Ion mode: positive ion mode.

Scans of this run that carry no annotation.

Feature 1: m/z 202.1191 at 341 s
<m_z>80.0488 88.9662 96.0784 104.0473 105.0506 115.0645 130.9758 135.0967 136.9697 143.9964 147.0563 154.0926 155.9758 159.9724 175.0871 177.9866 184.1246 198.0744</m_z>
<ab>61 57 59 67 50 52 52 48 63 57 67 61 61 100 93 50 57 56</ab>

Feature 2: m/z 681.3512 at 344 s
<m_z>121.0778 147.0656 167.0656 175.0983 187.0851 232.1104 238.1265 250.1161 251.1212 412.1703 413.1730 416.1829 432.1965 442.4750 446.0695 499.2178 519.0856 675.4521</m_z>
<ab>26 9 8 8 9 35 8 100 20 13 11 9 55 9 9 20 9 10</ab>

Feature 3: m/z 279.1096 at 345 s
<m_z>84.0806 91.0512 118.9438 129.0660 132.9977 135.9468 136.9571 149.0236 153.9553 154.0809 154.9633 158.9732 175.1174 176.9858 179.0035 202.0475 202.9992 279.1116</m_z>
<ab>25 37 40 27 27 31 36 100 42 30 28 40 26 73 48 25 31 58</ab>

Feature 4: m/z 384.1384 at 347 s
<m_z>136.0621 148.0621 162.0778 163.0804 188.0565 192.0518 206.0681 234.0624 252.0733 253.0757</m_z>
<ab>11 6 26 3 17 14 5 7 100 12</ab>

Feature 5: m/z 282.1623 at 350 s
<m_z>84.0448 94.0421 95.0458 106.0669 109.0658 120.0442 121.0476 121.0764 122.0774 130.0592 136.0758 137.0857 186.1025 187.0854 232.1068 233.0924 233.1116 250.1167</m_z>
<ab>32 12 10 39 45 21 10 100 10 19 44 39 14 14 89 10 19 14</ab>

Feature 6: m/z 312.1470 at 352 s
<m_z>110.0415 118.1041 122.0765 136.0843 161.1338 169.0770 180.0285 180.0920 181.1055 208.0610 209.0991 217.0902 248.0935 250.1231 251.1361 259.9651 287.9438 292.1079</m_z>
<ab>19 19 20 20 20 41 19 100 41 35 33 21 20 22 30 24 23 35</ab>

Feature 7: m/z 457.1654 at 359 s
<m_z>136.0629 140.0178 141.0172 144.0798 166.0314 166.0429 167.0300 182.0269 208.0418 208.0603 208.1079 225.0689 311.0689 328.0980 329.1083 382.1090 383.1146 457.1601</m_z>
<ab>8 67 13 9 57 15 9 37 37 9 9 23 25 100 10 56 10 9</ab>

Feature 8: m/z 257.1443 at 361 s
<m_z>84.0447 91.0517 94.0634 121.0765 134.9562 136.0638 141.9572 148.1111 153.0719 161.0095 161.0717 174.9930 176.9859 187.0854 189.0689 195.0033 244.1477 250.1303</m_z>
<ab>18 18 18 44 19 36 37 44 22 17 17 29 100 30 21 17 18 19</ab>

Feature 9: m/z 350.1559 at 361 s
<m_z>84.0439 103.0554 130.0511 130.0658 158.0601 159.0706 160.0760 161.0840 175.0857 176.0700 186.0540 193.0966 203.0821 204.0663 204.0869 205.0744 221.0901 332.1194</m_z>
<ab>6 19 17 43 29 9 11 6 15 9 13 10 31 100 13 27 14 13</ab>

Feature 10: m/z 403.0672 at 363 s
<m_z>113.0715 121.0760 130.0576 130.0683 181.1194 184.0914 200.0528 227.1671 250.1182 262.1467 264.0971 266.9296 318.8976 340.0997 365.9969 374.2075 384.0916 387.1676</m_z>
<ab>29 100 47 60 35 31 32 31 73 31 35 31 30 30 30 31 31 42</ab>

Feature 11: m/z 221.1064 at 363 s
<m_z>91.0529 94.0411 103.0533 107.0503 108.9571 115.0582 117.0691 120.0820 121.0856 133.9985 135.9429 136.9518 145.0647 163.0833 167.0795 175.0902 219.1249 219.1770</m_z>
<ab>90 22 44 48 26 100 28 80 25 25 52 35 38 43 22 23 28 21</ab>

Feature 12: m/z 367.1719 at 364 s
<m_z>118.0644 130.0627 132.0839 144.0806 146.0603 159.0909 168.0792 188.0708 193.0977 218.0677 229.0950 230.0985 276.1231 303.1353 331.1258 332.1136 332.1431 349.1409</m_z>
<ab>20 33 20 24 58 20 22 43 20 21 79 29 68 20 63 47 32 100</ab>
